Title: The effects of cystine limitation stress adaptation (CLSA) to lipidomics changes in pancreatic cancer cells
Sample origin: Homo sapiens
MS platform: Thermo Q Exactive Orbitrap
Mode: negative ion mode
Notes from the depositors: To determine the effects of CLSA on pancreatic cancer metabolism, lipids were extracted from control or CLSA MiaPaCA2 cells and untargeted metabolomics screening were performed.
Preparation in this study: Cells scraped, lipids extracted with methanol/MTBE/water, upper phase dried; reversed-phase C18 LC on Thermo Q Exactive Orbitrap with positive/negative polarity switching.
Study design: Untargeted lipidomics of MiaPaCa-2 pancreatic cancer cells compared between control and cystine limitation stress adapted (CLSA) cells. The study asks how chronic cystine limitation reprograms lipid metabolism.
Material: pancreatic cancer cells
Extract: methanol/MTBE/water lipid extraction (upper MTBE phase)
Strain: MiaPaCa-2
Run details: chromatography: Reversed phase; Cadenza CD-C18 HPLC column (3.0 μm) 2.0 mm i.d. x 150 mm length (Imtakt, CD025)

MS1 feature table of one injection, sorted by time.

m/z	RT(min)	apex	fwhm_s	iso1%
299.9194	9.86	1.1e5	21	-
415.3073	9.86	8.6e4	16	-
311.9749	9.86	7.2e4	70	-
219.1031	9.86	7.0e4	73	-
410.1676	9.86	6.2e4	22	-
497.2245	9.86	5.1e4	21	-
532.3027	9.92	8.0e4	10	-
191.0143	9.92	4.8e4	24	-
216.0136	9.96	6.4e4	27	-
555.2677	9.96	6.1e4	21	-
501.3143	9.96	5.2e4	17	-
468.1728	9.96	5.1e4	33	-
589.2881	9.96	4.7e4	20	-
401.1071	9.99	1.0e5	55	-
221.0672	9.99	5.5e4	38	-
480.2093	9.99	4.7e4	20	-
485.3489	10.01	1.5e5	15	-
549.2177	10.01	6.0e4	33	-
575.2722	10.01	5.6e4	20	-
258.1065	10.01	5.0e4	29	-
378.9188	10.01	4.7e4	19	-
561.3596	10.05	1.8e5	14	42
551.3292	10.05	6.0e4	9	-
166.0518	10.05	5.9e4	19	-
578.3494	10.10	2.0e5	16	-
331.2647	10.10	1.6e5	12	-
202.0809	10.10	7.1e4	25	-
307.0025	10.10	5.1e4	33	-
587.3750	10.15	2.7e5	17	33
577.3465	10.15	7.6e4	13	-
277.1447	10.15	6.3e4	35	-
655.3633	10.15	5.3e4	11	-
604.3648	10.19	2.3e5	17	27
423.2791	10.19	8.0e4	15	-
265.9508	10.19	5.1e4	19	-
144.9244	10.23	5.5e5	17	-
156.9819	10.23	9.0e4	19	-
145.9246	10.23	5.8e4	14	-
485.0018	10.23	5.0e4	27	-
283.2644	10.27	7.1e4	36	-
341.2703	10.27	6.1e4	9	-
299.2595	10.31	2.6e5	16	-
254.9394	10.31	5.2e4	18	-
158.0548	10.34	5.1e4	32	-
413.1442	10.34	4.7e4	35	-
424.1466	10.38	5.2e4	18	-
327.2546	10.42	1.6e5	16	-
322.1146	10.42	5.6e4	11	-
264.9917	10.42	5.1e4	22	-
163.0410	10.45	8.8e4	20	-
655.1616	10.45	8.1e4	19	-
595.2982	10.45	7.8e4	29	-
194.0830	10.45	7.1e4	22	-
281.0257	10.45	6.6e4	18	-
242.1765	10.45	4.9e4	16	-
372.3125	10.49	2.1e5	13	34
389.3026	10.49	9.3e4	8	-
415.1229	10.49	5.9e4	13	-
289.0119	10.49	4.8e4	20	-
479.3383	10.53	1.3e5	13	-
150.0569	10.53	5.2e4	28	-
525.3797	10.56	1.0e5	19	-
153.0203	10.56	6.1e4	8	-
501.1967	10.56	5.6e4	27	-
168.9902	10.56	5.3e4	47	-
455.0145	10.56	5.1e4	18	-
179.0358	10.56	4.7e4	27	-
405.2685	10.59	8.7e4	11	-
575.2722	10.59	5.4e4	20	-
369.0361	10.59	5.3e4	41	-
219.1031	10.59	5.2e4	25	-
517.1915	10.59	5.0e4	33	-
167.0722	10.64	1.1e5	53	-
277.0929	10.64	1.1e5	35	-
517.2292	10.64	9.8e4	105	-
405.2137	10.64	9.7e4	25	-
459.1874	10.64	9.7e4	35	-
593.2826	10.64	9.5e4	55	-
443.1925	10.64	8.9e4	48	-
567.2674	10.64	7.9e4	39	-
241.0334	10.64	7.9e4	165	-
319.1402	10.70	3.4e5	31	-
229.0721	10.70	2.9e5	26	-
315.1089	10.70	2.9e5	21	-
255.0876	10.70	2.8e5	28	-
217.0722	10.70	2.8e5	21	-
476.8765	10.70	2.3e5	24	-
464.1776	10.70	2.3e5	13	-
199.0618	10.70	2.3e5	26	-
364.1254	10.70	2.1e5	18	-
474.8796	10.70	2.1e5	28	-
291.1452	10.70	2.0e5	24	-
343.1402	10.70	2.0e5	33	-
379.1617	10.70	2.0e5	28	-
320.0990	10.70	2.0e5	15	-
299.1503	10.70	1.9e5	26	-
445.2084	10.70	1.9e5	21	-
285.1344	10.70	1.8e5	25	-
271.1915	10.70	1.7e5	15	-
424.1826	10.70	1.7e5	20	-
